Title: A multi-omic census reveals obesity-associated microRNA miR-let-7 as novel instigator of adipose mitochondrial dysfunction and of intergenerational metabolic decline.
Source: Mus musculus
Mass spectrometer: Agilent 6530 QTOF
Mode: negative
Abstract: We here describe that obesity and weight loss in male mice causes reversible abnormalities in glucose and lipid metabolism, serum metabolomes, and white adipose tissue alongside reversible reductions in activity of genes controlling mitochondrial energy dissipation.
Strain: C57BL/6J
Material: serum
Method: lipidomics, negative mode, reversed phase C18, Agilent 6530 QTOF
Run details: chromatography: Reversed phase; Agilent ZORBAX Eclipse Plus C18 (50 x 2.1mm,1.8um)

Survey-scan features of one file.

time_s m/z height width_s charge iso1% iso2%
790 403.121 1.1e3 14 - - -
791 100.998 2.5e3 15 - - -
791 155.027 1.7e3 17 - - -
791 309.177 1.4e3 16 - - -
791 146.970 1.3e3 18 - - -
791 373.201 1.3e3 14 - - -
791 303.002 1.1e3 4 - - -
791 182.990 1.1e3 8 - - -
791 113.072 2.9e3 3 - - -
791 939.001 1.4e3 70 - - -
791 889.000 1.1e3 35 - - -
792 446.981 2.8e3 3 - - -
792 225.025 2.0e3 26 - - -
792 447.034 3.0e3 2 - - -
793 253.032 2.0e3 35 - - -
793 486.995 1.3e3 4 - - -
793 219.005 1.1e3 6 - - -
793 627.212 1.1e3 8 - - -
794 529.009 2.1e3 6 - - -
794 325.183 1.6e3 78 - - -
794 363.138 1.1e3 10 - - -
794 171.135 1.1e3 11 - - -
794 1207.049 1.1e3 18 - - -
794 256.237 1.8e3 90 - - -
794 181.064 1.2e3 5 - - -
795 423.120 1.3e3 5 - - -
795 221.004 1.3e3 27 - - -
795 370.009 1.2e3 6 - - -
795 465.020 1.2e3 6 - - -
795 446.208 1.2e3 2 - - -
795 881.030 1.1e3 32 - - -
795 447.019 2.7e3 3 - - -
795 241.094 1.3e3 9 - - -
796 528.985 2.3e3 4 - - -
796 271.089 1.5e3 3 - - -
796 261.136 1.1e3 20 - - -
796 286.186 1.1e3 19 - - -
797 327.112 1.2e3 24 - - -
797 169.062 1.2e3 5 - - -
797 308.003 1.9e3 4 - - -
797 102.933 1.2e3 3 - - -
797 274.962 1.1e3 5 - - -
798 529.034 1.8e3 4 - - -
798 446.202 1.4e3 69 - - -
798 745.023 1.3e3 5 - - -
798 527.989 1.1e3 2 - - -
798 520.906 1.1e3 8 - - -
799 225.025 2.1e3 22 - - -
799 538.026 1.2e3 51 - - -
799 793.008 1.2e3 33 - - -
799 657.013 1.1e3 22 - - -
799 301.006 1.2e3 5 - - -
800 367.028 1.1e3 4 - - -
800 233.032 1.1e3 2 - - -
800 1060.997 1.2e3 42 - - -
800 947.018 1.1e3 5 - - -
801 469.200 2.9e3 3 - - -
801 446.982 2.5e3 4 - - -
801 101.018 1.8e3 5 - - -
801 359.189 1.1e3 5 - - -
801 198.043 1.3e3 18 - - -
802 241.095 1.3e3 26 - - -
802 421.161 1.1e3 8 - - -
802 128.034 1.1e3 22 - - -
802 233.153 1.1e3 28 - - -
802 375.178 1.9e3 60 - - -
803 203.031 1.8e3 82 - - -
803 339.197 1.2e3 7 - - -
803 353.209 1.3e3 15 - - -
804 1648.990 1.1e3 56 - - -
804 373.207 1.1e3 2 - - -
804 171.097 1.1e3 4 - - -
804 401.133 1.2e3 9 - - -
805 447.020 3.1e3 6 - - -
805 212.099 1.4e3 5 - - -
805 422.989 1.1e3 7 - - -
805 155.028 1.7e3 9 - - -
805 449.021 1.5e3 7 - - -
805 1119.026 1.4e3 44 1 51 -
805 881.033 1.2e3 16 - - -
805 363.136 1.1e3 13 - - -
806 150.999 1.4e3 58 - - -
806 306.217 1.1e3 12 - - -
806 225.995 2.2e3 14 - - -
806 217.123 1.6e3 4 - - -
806 139.008 1.5e3 32 - - -
806 233.033 1.3e3 6 - - -
806 203.103 1.3e3 31 - - -
806 169.060 1.2e3 9 - - -
806 465.021 1.2e3 5 - - -
806 363.248 1.1e3 14 - - -
807 270.091 1.3e3 33 - - -
807 930.989 1.3e3 41 - - -
807 294.179 1.1e3 2 - - -
807 146.973 1.1e3 2 - - -
807 239.000 1.2e3 5 - - -
808 594.982 1.2e3 8 - - -
808 483.134 1.2e3 7 - - -
808 322.985 1.2e3 10 - - -
808 882.018 1.1e3 35 - - -
809 359.185 1.2e3 48 - - -
809 1012.987 1.2e3 22 - - -
809 468.306 1.1e3 14 - - -
809 531.017 1.3e3 8 - - -
809 422.994 1.3e3 4 - - -
810 745.031 1.7e3 21 - - -
810 325.187 1.3e3 3 - - -
810 711.025 1.2e3 16 - - -
810 1340.988 1.2e3 33 - - -
810 445.992 1.1e3 8 - - -
810 195.083 1.1e3 5 - - -
810 113.072 3.3e3 5 - - -
810 656.885 1.5e3 6 - - -
810 356.966 1.5e3 27 - - -
810 445.985 1.2e3 7 - - -
810 1029.025 1.2e3 19 - - -
811 423.123 1.2e3 11 - - -
811 1094.990 1.1e3 11 - - -
811 422.988 1.1e3 3 - - -
811 283.034 2.8e3 19 - - -
811 370.012 1.2e3 5 - - -
812 202.032 1.3e3 6 - - -
812 447.032 2.8e3 5 - - -
812 446.981 2.8e3 5 - - -
812 169.061 1.4e3 15 - - -
812 1044.042 1.2e3 29 - - -
812 384.175 1.2e3 32 - - -
813 602.976 2.5e3 241 - - -
813 777.016 1.5e3 16 - - -
813 423.113 1.3e3 6 - - -
813 286.184 1.2e3 8 - - -
813 303.002 1.2e3 22 - - -
813 170.008 1.2e3 14 - - -
813 155.029 1.7e3 3 - - -
813 457.001 1.5e3 18 - - -
814 301.006 1.3e3 7 - - -
814 299.143 1.2e3 4 - - -
814 702.031 1.2e3 23 - - -
814 469.202 3.0e3 4 - - -
814 101.000 2.4e3 9 - - -
815 337.234 1.4e3 19 - - -
815 449.021 1.4e3 11 - - -
815 620.027 1.3e3 75 - - -
815 389.291 1.7e3 76 - - -
815 691.999 1.5e3 57 - - -
815 359.187 1.3e3 43 - - -
815 827.026 1.3e3 18 - - -
815 239.002 1.2e3 6 - - -
815 977.025 1.1e3 6 - - -
816 382.136 1.4e3 16 - - -
816 445.993 1.1e3 10 - - -
816 800.020 1.2e3 45 - - -
817 551.217 2.5e3 31 - - -
817 113.071 2.8e3 2 - - -
817 181.069 1.5e3 12 - - -
817 422.992 1.2e3 27 - - -
817 200.973 1.1e3 44 - - -
818 611.005 2.5e3 43 - - -
818 309.175 1.6e3 10 - - -
819 370.012 1.1e3 4 - - -
819 270.088 1.2e3 4 - - -
819 327.114 1.1e3 4 - - -
820 410.314 1.4e3 134 - - -
820 568.993 1.3e3 37 - - -
820 212.099 1.2e3 15 - - -
820 1207.048 1.2e3 14 - - -
820 363.136 1.1e3 6 - - -
820 240.098 2.7e3 33 - - -
820 101.018 1.9e3 10 - - -
820 799.037 1.6e3 31 - - -
820 325.183 1.4e3 38 - - -
820 1094.971 1.1e3 3 - - -
821 531.007 1.6e3 9 - - -
821 465.018 1.1e3 4 - - -
821 221.001 1.2e3 6 - - -
821 560.999 1.1e3 5 - - -
822 352.213 1.6e3 94 - - -
822 382.135 1.3e3 23 - - -
822 301.006 1.3e3 7 - - -
822 793.016 1.2e3 21 - - -
822 171.134 1.1e3 7 - - -
822 401.125 1.1e3 8 - - -
822 1012.997 1.1e3 3 - - -
823 238.999 1.3e3 9 - - -
823 584.956 1.2e3 21 - - -
824 170.007 1.3e3 5 - - -
824 299.143 1.2e3 4 - - -
824 978.990 1.2e3 4 - - -
824 306.214 1.1e3 8 - - -
825 692.002 1.2e3 2 - - -
825 415.307 1.2e3 28 - - -
825 440.998 2.3e3 116 - - -
825 179.061 1.3e3 15 - - -
825 538.026 1.2e3 11 - - -
825 155.082 1.1e3 5 - - -
826 271.086 2.0e3 76 - - -
826 319.230 1.8e3 85 - - -
826 373.201 1.4e3 45 - - -
826 289.024 1.3e3 2 - - -
826 777.009 1.4e3 4 - - -
